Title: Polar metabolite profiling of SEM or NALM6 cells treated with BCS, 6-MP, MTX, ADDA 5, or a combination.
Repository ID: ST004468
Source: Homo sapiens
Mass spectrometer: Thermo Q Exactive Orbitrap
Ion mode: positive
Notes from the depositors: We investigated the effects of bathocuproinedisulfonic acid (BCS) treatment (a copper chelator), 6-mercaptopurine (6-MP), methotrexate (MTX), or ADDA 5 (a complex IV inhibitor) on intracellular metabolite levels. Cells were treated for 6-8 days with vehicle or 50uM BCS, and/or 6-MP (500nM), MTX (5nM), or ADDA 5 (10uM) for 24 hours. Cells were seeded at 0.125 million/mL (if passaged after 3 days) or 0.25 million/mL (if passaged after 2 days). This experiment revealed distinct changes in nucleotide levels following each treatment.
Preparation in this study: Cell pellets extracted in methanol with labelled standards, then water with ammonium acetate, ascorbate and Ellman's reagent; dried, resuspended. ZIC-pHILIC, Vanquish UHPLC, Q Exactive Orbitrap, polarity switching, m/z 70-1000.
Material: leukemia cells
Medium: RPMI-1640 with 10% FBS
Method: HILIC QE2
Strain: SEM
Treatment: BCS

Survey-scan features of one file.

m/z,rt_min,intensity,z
167.093,0.84,5.5e6,1
112.087,0.84,4.7e6,-
87.092,0.84,4.1e6,1
110.071,0.84,3.6e6,-
111.092,0.84,3.2e6,1
97.076,0.84,3.0e6,-
153.077,0.84,2.9e6,-
111.066,0.84,2.5e6,-
128.118,0.84,2.4e6,1
113.071,0.84,1.9e6,-
76.039,0.84,1.9e6,-
115.050,0.84,1.9e6,-
107.060,0.84,1.8e6,-
87.055,0.84,1.7e6,-
83.060,0.87,7.3e6,-
171.149,0.87,2.7e6,-
83.060,0.99,3.3e6,-
139.074,0.99,2.0e6,-
87.092,1.10,2.4e6,-
179.093,1.17,6.3e6,-
118.086,1.22,2.8e6,-
98.071,1.27,5.5e7,1
81.045,1.27,5.5e6,-
123.079,1.27,3.5e6,-
97.076,1.27,1.8e6,-
142.097,1.30,4.3e6,-
110.071,1.30,3.8e6,-
85.076,1.35,3.8e7,-
101.071,1.35,1.5e7,-
122.071,1.35,7.3e6,-
83.060,1.35,7.0e6,-
112.087,1.35,4.2e6,-
87.092,1.35,3.4e6,1
97.076,1.35,2.7e6,1
101.034,1.35,1.9e6,-
149.082,1.37,5.2e6,-
111.066,1.37,2.5e6,1
112.050,1.37,1.8e6,1
113.071,1.37,1.7e6,1
137.082,1.42,4.2e6,-
98.071,1.45,5.3e7,-
123.079,1.45,3.8e6,-
110.071,1.45,2.8e6,-
124.082,1.45,1.8e6,-
124.087,1.52,2.1e8,-
122.071,1.52,6.3e6,-
101.071,1.55,1.4e7,-
83.060,1.55,7.9e6,-
142.097,1.55,4.6e6,-
119.081,1.67,1.8e6,-
85.076,1.80,3.8e7,1
140.082,1.80,8.0e6,-
122.071,1.80,7.0e6,-
142.097,1.80,4.8e6,1
149.082,1.80,4.2e6,-
904.589,1.80,3.6e6,1
790.558,1.80,3.0e6,1
115.050,1.80,2.0e6,-
76.039,1.80,1.9e6,-
124.087,1.82,2.4e8,1
760.582,1.82,5.7e7,1
786.598,1.82,3.4e7,1
810.598,1.82,2.7e7,1
808.583,1.82,2.6e7,1
732.552,1.82,2.2e7,1
782.567,1.82,2.0e7,1
788.613,1.82,1.8e7,1
758.567,1.82,1.7e7,1
784.581,1.82,9.7e6,1
794.603,1.82,6.8e6,1
768.587,1.82,6.5e6,1
806.567,1.82,6.3e6,1
832.583,1.82,6.2e6,1
796.618,1.82,6.1e6,1
834.598,1.82,5.7e6,1
768.551,1.82,5.5e6,1
746.604,1.82,5.3e6,1
836.613,1.82,4.8e6,1
746.568,1.82,4.1e6,1
830.568,1.82,4.0e6,1
706.536,1.82,3.8e6,1
718.573,1.82,3.5e6,1
184.073,1.82,3.4e6,-
766.571,1.82,3.2e6,1
149.023,1.82,3.0e6,1
856.582,1.82,3.0e6,1
752.556,1.82,2.9e6,1
730.537,1.82,2.9e6,1
780.551,1.82,2.9e6,1
744.552,1.82,2.7e6,1
766.535,1.82,2.6e6,1
756.551,1.82,2.5e6,1
774.597,1.82,2.5e6,1
84.509,1.82,2.5e6,-
854.567,1.82,2.5e6,1
772.582,1.82,2.4e6,1
838.627,1.82,2.4e6,1
399.250,1.82,2.2e6,1
792.588,1.82,2.2e6,1
814.630,1.82,2.2e6,1
724.525,1.82,2.0e6,1
744.589,1.82,2.0e6,1
858.597,1.82,1.9e6,1
125.082,1.87,3.3e6,-
393.285,1.94,1.0e7,1
311.185,1.94,4.3e6,1
442.037,1.94,2.7e6,-
376.259,1.97,1.1e7,1
703.573,1.97,1.1e7,1
140.082,1.97,8.7e6,-
149.060,1.97,6.5e6,1
474.009,1.97,2.3e6,1
441.126,1.97,2.1e6,1
434.312,1.97,1.9e6,1
475.087,1.97,1.8e6,1
110.071,1.99,3.9e6,1
111.092,1.99,3.2e6,-
103.087,1.99,3.1e6,-
122.071,2.01,9.9e6,-
124.087,2.04,2.2e8,1
101.071,2.04,1.5e7,-
524.371,2.06,2.3e6,1
264.078,2.06,1.7e6,1
160.043,2.11,8.1e6,1
335.105,2.11,5.7e6,1
176.071,2.11,5.1e6,1
496.339,2.11,1.7e6,1
228.195,2.14,1.8e6,-
85.076,2.16,2.6e7,-
244.190,2.16,5.6e6,1
226.180,2.19,1.4e7,1
348.064,2.24,1.3e7,1
459.067,2.24,3.8e6,1
212.164,2.26,3.0e6,1
122.096,2.26,1.7e6,-
103.086,2.28,2.7e6,-
238.082,2.36,3.2e7,1
325.102,2.36,6.6e6,1
192.159,2.36,6.4e6,1
460.081,2.36,4.6e6,1
432.085,2.36,4.6e6,-
124.063,2.36,3.1e6,-
239.066,2.38,2.4e8,1
195.076,2.38,3.2e7,1
85.076,2.38,3.1e7,-
149.071,2.38,2.3e7,-
137.071,2.38,1.3e7,1
133.076,2.38,8.6e6,-
177.066,2.38,5.4e6,-
336.064,2.38,3.9e6,-
279.097,2.38,1.9e6,-
240.063,2.38,1.7e6,-
195.123,2.43,4.3e6,-
167.081,2.48,1.0e8,1
760.582,2.48,2.8e7,1
786.598,2.48,1.5e7,1
810.598,2.48,1.0e7,1
788.613,2.48,9.2e6,1
732.552,2.48,9.1e6,1
121.076,2.48,8.9e6,1
808.583,2.48,7.0e6,1
355.113,2.48,6.9e6,1
758.567,2.48,6.4e6,1
703.572,2.48,5.8e6,1
521.083,2.48,5.8e6,1
782.567,2.48,5.5e6,1
734.566,2.48,3.4e6,1
784.581,2.48,3.1e6,1
136.063,2.48,2.8e6,-
768.550,2.48,2.7e6,1
796.618,2.48,2.3e6,1
746.567,2.48,2.3e6,1
413.125,2.48,2.2e6,-
794.602,2.48,2.2e6,-
111.066,2.48,2.1e6,-
377.094,2.48,2.0e6,-
746.603,2.48,2.0e6,-
768.587,2.48,1.8e6,-
706.536,2.48,1.7e6,-
120.068,2.48,1.7e6,-
169.097,2.51,4.5e6,1
124.087,2.53,2.2e8,1
85.076,2.53,4.0e7,-
128.118,2.56,3.0e6,-
167.081,2.58,5.8e7,-
125.082,2.61,2.8e6,1
98.071,2.65,5.4e7,-
83.060,2.65,7.3e6,-
142.097,2.65,6.0e6,-
181.108,2.65,2.1e6,-
760.582,2.68,1.5e7,1
786.598,2.68,8.4e6,1
810.598,2.68,5.3e6,-
732.552,2.68,4.5e6,1
703.573,2.68,3.4e6,-
758.567,2.68,3.3e6,1
808.583,2.68,3.0e6,-
782.567,2.68,2.8e6,1
734.567,2.68,2.0e6,1
348.064,2.68,1.8e6,-
784.581,2.68,1.7e6,-
122.071,2.73,1.1e7,-
112.087,2.73,7.1e6,-
137.082,2.73,6.5e6,-
151.098,2.73,6.1e6,1
110.071,2.73,5.0e6,1
111.092,2.73,3.7e6,1
153.077,2.73,3.1e6,-
138.066,2.73,2.7e6,1
126.066,2.73,2.3e6,-
154.097,2.73,2.3e6,-
155.093,2.73,2.1e6,-
128.082,2.73,1.9e6,-
169.108,2.73,1.8e6,-
156.077,2.73,1.7e6,-
85.076,2.75,4.3e7,1
125.090,2.75,1.5e7,-
126.102,2.75,7.5e6,-
149.082,2.75,5.5e6,-
125.071,2.75,2.8e6,1
111.066,2.75,2.3e6,-
100.063,2.75,1.9e6,-
366.074,2.78,7.2e6,1
323.087,2.78,5.0e6,1
251.102,2.78,2.5e6,1
197.092,2.78,2.3e6,-
95.060,2.78,2.2e6,-
294.054,2.78,2.1e6,1
351.081,2.78,1.8e6,1
788.613,2.80,5.6e6,1
521.083,2.80,4.4e6,1
124.063,2.80,2.8e6,-
811.602,2.80,2.5e6,-
122.071,2.83,9.9e6,-
101.034,2.83,2.3e6,-
103.086,2.90,2.7e6,-
79.021,2.93,1.9e7,-
183.076,2.95,1.3e7,1
155.081,2.95,1.2e7,1
137.071,2.95,5.8e6,-
256.092,2.95,3.1e6,1
227.066,2.95,1.7e6,1
166.097,2.97,1.3e7,-
102.055,2.97,5.4e6,-
201.087,2.97,4.3e6,-
79.021,3.02,3.5e7,1
85.076,3.05,2.3e7,-
166.097,3.05,2.2e7,1
85.076,3.07,4.0e7,-
123.055,3.07,2.8e6,-
98.071,3.10,5.5e7,-
101.071,3.10,2.2e7,1
140.082,3.10,1.2e7,-
122.071,3.10,9.6e6,-
83.060,3.10,7.6e6,-
142.097,3.10,6.9e6,-
167.093,3.10,5.2e6,1
87.092,3.10,4.6e6,-
153.113,3.10,4.1e6,-
139.098,3.10,3.0e6,-
165.113,3.10,2.9e6,-
192.124,3.10,2.1e6,-
115.050,3.10,2.0e6,-
115.087,3.10,1.9e6,-
119.081,3.10,1.9e6,-
107.060,3.10,1.9e6,-
87.055,3.10,1.8e6,-
100.087,3.10,1.7e6,-
124.087,3.12,2.1e8,1
179.093,3.12,4.5e6,-
290.086,3.12,4.4e6,-
190.097,3.12,2.6e6,-
340.113,3.12,2.1e6,1
212.095,3.12,1.9e6,-
417.020,3.12,1.7e6,1
313.102,3.15,5.2e6,1
118.086,3.15,1.8e6,-
124.087,3.20,2.2e8,-
103.087,3.20,4.1e6,-
140.082,3.22,7.6e6,-
136.087,3.32,2.7e6,1
113.071,3.32,2.5e6,-
125.090,3.37,1.4e7,-
83.060,3.37,7.6e6,-
166.109,3.37,2.1e6,-
185.092,3.42,7.0e7,1
113.071,3.42,5.1e6,-
85.076,3.44,4.1e7,-
167.081,3.44,1.3e7,-
127.039,3.44,2.1e6,-
113.071,3.54,4.4e7,1
290.086,3.54,8.6e6,1
170.081,3.54,3.4e6,1
232.154,3.54,2.1e6,1
195.076,3.56,2.1e6,-
124.087,3.59,2.1e8,1
98.071,3.59,5.1e7,1
101.071,3.59,1.8e7,-
140.082,3.59,1.0e7,-
83.060,3.59,7.2e6,-
81.045,3.59,5.7e6,-
142.097,3.59,5.6e6,-
126.102,3.59,5.4e6,-
99.055,3.59,3.4e6,-
101.035,3.59,2.5e6,-
85.040,3.59,2.4e6,-
115.050,3.59,2.2e6,-
119.081,3.59,2.1e6,-
76.039,3.59,2.0e6,-
86.079,3.59,1.8e6,-
137.082,3.61,5.5e6,-
95.060,3.64,7.5e6,-
143.081,3.64,1.7e6,-
113.071,3.66,5.6e7,1
127.086,3.66,1.8e6,-
450.933,3.71,3.2e6,1
140.082,3.78,9.5e6,-
83.060,3.78,7.1e6,-
79.021,3.78,4.0e6,-
122.071,3.81,1.0e7,1
143.081,3.81,3.8e6,1
140.082,3.90,5.3e6,-
445.977,3.93,6.5e7,1
215.102,3.93,7.7e6,1
213.087,3.93,4.3e6,-
232.081,3.93,4.1e6,1
477.949,3.93,4.0e6,1
410.940,3.93,2.3e6,-
172.060,3.95,3.7e6,1
335.105,3.95,1.8e6,1
98.071,3.98,3.8e7,-
257.076,4.07,6.5e7,1
343.113,4.07,9.5e6,1
180.087,4.07,5.9e6,1
136.062,4.07,2.0e6,-
301.102,4.10,1.8e6,1
124.087,4.14,2.2e8,-
85.076,4.14,3.2e7,-
83.060,4.14,6.4e6,-
99.055,4.14,3.5e6,-
99.075,4.14,2.3e6,-
119.081,4.14,1.8e6,-
115.050,4.14,1.8e6,-
81.045,4.17,6.0e6,-
143.081,4.26,8.5e6,1
136.062,4.26,7.7e6,1
140.082,4.29,8.8e6,-
123.079,4.29,3.6e6,-
110.071,4.29,3.1e6,-
99.055,4.29,2.7e6,-
85.040,4.29,2.3e6,-
111.066,4.29,2.2e6,-
100.063,4.29,1.9e6,-
140.082,4.41,8.0e6,-
122.071,4.41,7.8e6,-
83.060,4.41,5.9e6,-
112.087,4.46,5.6e6,-
73.076,4.46,1.7e6,-
117.085,4.53,3.9e6,1
73.076,4.58,2.2e6,-
140.082,4.63,6.3e6,-
148.060,4.65,3.6e6,-
289.055,4.70,8.0e6,1
418.960,4.70,1.8e6,1
201.087,4.70,1.8e6,-
241.064,4.72,4.4e6,1
309.064,4.72,2.0e6,-
225.069,4.72,1.8e6,-
284.069,4.75,8.1e6,-
148.060,4.77,5.4e6,1
378.968,4.82,3.1e6,1
481.047,4.82,2.2e6,1
125.090,4.84,1.3e7,-
140.082,4.84,4.8e6,-
120.081,4.84,4.3e6,-
241.027,4.87,9.4e6,-
149.082,4.89,4.5e6,1
99.055,4.89,2.9e6,-
101.034,4.89,1.9e6,-
107.060,4.89,1.8e6,-
176.113,4.92,1.1e7,-
166.086,4.94,6.7e6,1
414.005,4.96,8.1e7,1
85.076,4.96,3.0e7,-
129.105,4.96,1.6e7,-
120.081,4.96,8.5e6,1
99.075,4.99,1.8e6,-
129.104,5.06,9.2e6,-
186.076,5.06,5.6e6,1
168.065,5.06,2.5e6,-
809.976,5.08,1.1e7,1
112.087,5.11,5.5e6,-
97.076,5.11,3.7e6,1
73.076,5.11,2.8e6,-
120.065,5.11,2.2e6,-
101.071,5.13,1.5e7,1
126.102,5.13,3.9e6,1
111.066,5.13,2.2e6,-
85.076,5.18,2.6e7,-
124.087,5.30,2.3e8,1
